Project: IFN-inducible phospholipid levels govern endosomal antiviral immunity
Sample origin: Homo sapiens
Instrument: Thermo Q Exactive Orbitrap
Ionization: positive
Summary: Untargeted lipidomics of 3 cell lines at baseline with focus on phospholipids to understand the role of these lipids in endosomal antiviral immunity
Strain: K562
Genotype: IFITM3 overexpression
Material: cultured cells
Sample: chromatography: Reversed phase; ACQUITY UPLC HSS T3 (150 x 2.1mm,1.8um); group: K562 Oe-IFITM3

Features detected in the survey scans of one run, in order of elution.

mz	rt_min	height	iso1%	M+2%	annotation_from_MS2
452.3945	6.96	2.0e5	24	6
524.3713	7.08	4.1e5	27	6	LPC 18:0, C26H54NO7P [M+H]+
412.3897	7.24	1.8e5	28	-
153.1387	7.42	4.8e5	-	-	C9H17N2+
169.1700	7.44	1.3e6	-	-
170.1540	7.44	4.7e5	-	-
444.3794	7.60	7.9e5	26	4
228.1959	7.60	2.4e5	13	-	C13H26NO2+
408.3083	7.60	1.4e5	27	-
444.3794	7.84	7.8e5	26	4
228.1958	7.84	2.9e5	13	-	C13H26NO2+
408.3081	7.84	1.4e5	24	-
310.3103	8.13	3.1e5	20	-	C20H40NO+
235.2380	8.16	4.0e6	13	-
249.2536	8.16	2.9e6	14	-
221.2224	8.16	1.4e6	12	-
207.2068	8.16	1.9e5	12	-
381.2974	8.19	1.6e5	20	-
336.3260	8.31	1.4e5	23	-
391.2841	8.37	6.7e5	26	3
449.3373	8.37	2.2e5	28	-
413.2661	8.37	1.7e5	29	-
149.0234	8.37	1.4e5	10	-
371.3155	8.45	5.1e5	24	3	Di(2-ethylhexyl) adipate, C22H42O4 [M+H]+
393.2975	8.45	1.7e5	23	-
170.1539	8.63	6.1e5	-	-
170.1540	8.69	6.0e5	-	-
338.3415	8.81	9.3e6	24	3
360.3234	8.81	9.9e5	24	3
675.6758	8.81	2.9e5	47	12
321.3152	8.81	1.9e5	22	-
396.3948	8.81	1.2e5	24	-
170.1540	8.84	6.9e5	-	-
419.3155	8.84	2.4e5	32	-
904.5905	9.02	1.5e5	47	-
433.3312	9.08	1.2e5	30	-
801.5520	9.10	1.6e5	50	15
842.5787	9.10	1.2e5	63	18
200.0595	9.19	3.3e5	-	-
170.1540	9.22	7.8e5	-	-
139.9880	9.28	2.2e5	-	-
689.5590	9.28	1.1e5	44	13
219.0904	9.28	1.9e5	-	-
605.5502	9.28	9.8e4	44	-
447.3468	9.31	4.4e5	31	-
505.4001	9.31	1.2e5	34	-
469.3290	9.31	1.1e5	37	-
170.1540	9.34	8.1e5	-	-
366.3731	9.36	1.9e5	27	-
340.3575	9.36	1.1e5	24	-
531.4078	9.37	1.3e5	30	-
564.4292	9.40	9.7e4	-	-
170.1540	9.45	8.3e5	-	-
219.0301	9.45	2.7e5	-	-
703.5746	9.49	1.2e6	43	11
725.5564	9.49	2.8e5	47	10
218.0102	9.52	9.7e4	-	-
732.5536	9.58	1.6e5	47	11
170.1540	9.63	8.9e5	-	-
705.5903	9.63	9.7e4	43	-
169.1699	9.66	2.5e6	-	-
780.5510	9.66	1.0e5	50	-	C42H80NNaO8P+
758.5691	9.69	4.3e5	47	-	PC 34:2, C42H80NO8P [M+H]+
808.5846	9.69	9.8e4	53	-
686.5564	9.72	1.2e5	45	-
784.5846	9.75	2.2e5	52	-
1194.8177	9.78	1.7e5	71	33
746.5689	9.78	1.2e5	47	13
159.0189	9.78	1.2e5	-	-
766.5368	9.84	1.5e5	49	-
170.1539	9.89	1.0e6	-	-
284.9724	9.89	1.5e5	-	-
731.6057	9.89	1.3e5	45	-	SM 36:1;O2, C41H83N2O6P [M+H]+
734.5691	9.90	3.4e5	42	11
724.5274	9.93	1.4e5	41	-
760.5844	9.95	2.6e6	47	12	PC 34:1, C42H82NO8P [M+H]+
867.5439	9.95	1.3e5	45	12
169.1699	9.96	2.7e6	-	-
782.5664	9.96	5.5e5	44	-
750.5428	9.96	1.8e5	51	-
183.1856	9.98	1.8e6	-	-	C11H23N2+
718.5380	10.01	2.4e5	48	16
810.5994	10.02	1.6e5	49	-
808.5823	10.02	1.5e5	49	-
170.1539	10.04	1.0e6	-	-
786.6003	10.04	8.2e5	50	13	PC 36:2, C44H84NO8P [M+H]+
836.6159	10.04	1.0e5	58	-
768.5538	10.05	3.0e5	50	-
766.5344	10.05	1.2e5	43	-
744.5537	10.07	3.9e5	48	14
794.5694	10.07	2.1e5	48	28
714.5876	10.07	1.8e5	44	12
219.0049	10.10	1.0e5	-	-
774.6004	10.13	2.0e5	47	13
744.5895	10.16	2.3e5	44	-
170.1540	10.19	1.1e6	-	-
572.4885	10.19	1.0e5	32	-
702.5431	10.21	3.5e5	44	14
746.6050	10.21	2.9e5	48	12
268.9984	10.22	1.5e5	-	-
752.5586	10.25	2.9e5	48	-
762.6003	10.27	2.1e5	47	13
778.5742	10.27	2.0e5	53	24
169.1699	10.28	3.0e6	-	-
728.5585	10.28	1.6e5	52	-
788.6158	10.30	1.2e6	49	14	PC 36:1, C44H86NO8P [M+H]+
810.5975	10.30	1.9e5	50	-
531.4408	10.30	1.1e5	48	10
183.1856	10.31	2.0e6	-	-	C11H23N2+
746.5694	10.31	8.2e5	46	12
768.5513	10.31	1.6e5	48	-
764.5736	10.37	2.6e6	53	15
663.4534	10.37	1.7e6	46	10
750.5581	10.37	1.1e6	57	16
721.5065	10.37	5.9e5	52	15
680.4800	10.37	4.8e5	47	12
685.4353	10.37	1.8e5	39	-
368.4251	10.37	1.7e5	-	-
610.1841	10.37	1.2e5	55	39
780.5661	10.37	1.1e5	-	-
589.4462	10.39	1.2e5	36	-
568.5663	10.48	4.2e5	41	-
600.5196	10.48	3.9e5	36	10
730.5742	10.51	4.7e5	45	18
772.6208	10.51	1.1e5	49	-	PC O-36:2, C44H86NO7P [M+H]+
752.5565	10.51	1.1e5	48	-
813.6838	10.56	2.1e5	59	-	SM 42:2;O2, C47H93N2O6P [M+H]+
774.6361	10.57	1.8e5	50	13
787.6681	10.57	1.5e5	50	-
784.6656	10.57	1.1e5	48	-	HexCer 40:1;O2, C46H89NO8 [M+H]+
586.5404	10.60	2.0e5	40	-
551.5031	10.60	1.3e5	45	-
591.4958	10.60	1.3e5	37	-
612.5560	10.63	2.1e5	44	-
638.5717	10.66	1.4e5	40	-	DG 36:2, C39H72O5 [M+NH4]+
596.5976	10.74	1.2e5	38	-
628.5509	10.75	5.9e5	43	10
669.5776	10.75	1.1e5	41	-	C39H77N2O6+
812.6969	10.80	1.6e5	52	-	HexCer 42:1;O2, C48H93NO8 [M+H]+
698.2546	10.80	1.0e5	67	53
614.5716	10.83	2.6e5	39	11
619.5270	10.83	1.1e5	46	-
640.5874	10.86	1.7e5	41	-
579.5345	10.86	1.2e5	40	-
648.6288	10.86	2.3e5	46	-	Cer 42:2;O2, C42H81NO3 [M+H]+
815.6994	10.89	2.5e5	52	-	SM 42:1;O2, C47H95N2O6P [M+H]+
622.6132	10.89	1.3e5	47	-	Cer 40:1;O2, C40H79NO3 [M+H]+
170.1539	10.92	1.3e6	-	-
169.1699	10.94	3.5e6	-	-
183.1856	10.94	2.2e6	-	-	C11H23N2+
153.1387	10.94	4.8e5	-	-	C9H17N2+
656.5822	10.95	7.7e5	43	10	TG 36:0, C39H74O6 [M+NH4]+
650.6444	10.95	2.3e5	48	-
624.6288	10.95	1.6e5	47	-
772.2735	10.95	1.4e5	75	59
697.6090	10.95	1.1e5	-	-	C41H81N2O6+
682.5978	11.00	1.1e5	48	-
642.6029	11.06	1.7e5	46	-	DG 36:0, C39H76O5 [M+NH4]+
607.5655	11.06	1.2e5	42	-
170.1539	11.10	1.4e6	-	-
650.6443	11.10	3.9e5	51	-
632.6337	11.10	1.5e5	47	-	Cer 42:1;O2, C42H83NO3 [M+H-H2O]+
156.1384	11.12	6.8e5	-	-	C9H18NO+
732.6163	11.13	1.6e5	46	-
699.5949	11.15	9.8e5	46	11
757.6479	11.15	3.5e5	44	12
800.7152	11.15	3.0e5	52	16
786.6997	11.15	1.7e5	53	16
678.6755	11.15	1.4e5	47	-
684.6131	11.15	7.4e5	48	11	TG 38:0, C41H78O6 [M+NH4]+
652.6597	11.15	3.6e5	43	10
645.5602	11.26	1.1e5	50	-
778.6584	11.27	1.8e5	60	-
842.7071	11.32	1.2e5	59	15
712.6445	11.33	7.4e5	48	13	TG 40:0, C43H82O6 [M+NH4]+
369.3515	11.35	4.4e5	28	-
367.3359	11.35	2.7e5	25	-
738.6601	11.35	1.9e5	47	-
680.6911	11.35	1.9e5	48	-
764.6758	11.38	1.0e5	61	-
856.7226	11.39	1.0e5	64	18
155.1542	11.45	1.1e7	-	-	C9H19N2+
141.1386	11.45	8.7e6	-	-
153.1386	11.45	6.1e5	-	-	C9H17N2+
128.1264	11.45	3.5e5	-	-
184.1889	11.45	3.2e5	-	-
870.7385	11.45	1.7e5	58	18
215.1755	11.45	1.6e5	12	-	C11H23N2O2+
740.6755	11.48	4.8e5	52	14
169.1698	11.50	4.1e6	11	-
127.1231	11.50	4.1e6	-	-
183.1855	11.50	2.6e6	-	-	C11H23N2+
156.1576	11.50	1.1e6	-	-
142.1420	11.50	7.5e5	-	-
142.1227	11.50	4.1e5	-	-
766.6912	11.50	3.3e5	54	-
135.0839	11.50	2.1e5	-	-
128.1071	11.50	2.1e5	-	-
792.7066	11.53	3.4e5	53	-
383.3305	11.53	1.7e5	26	-
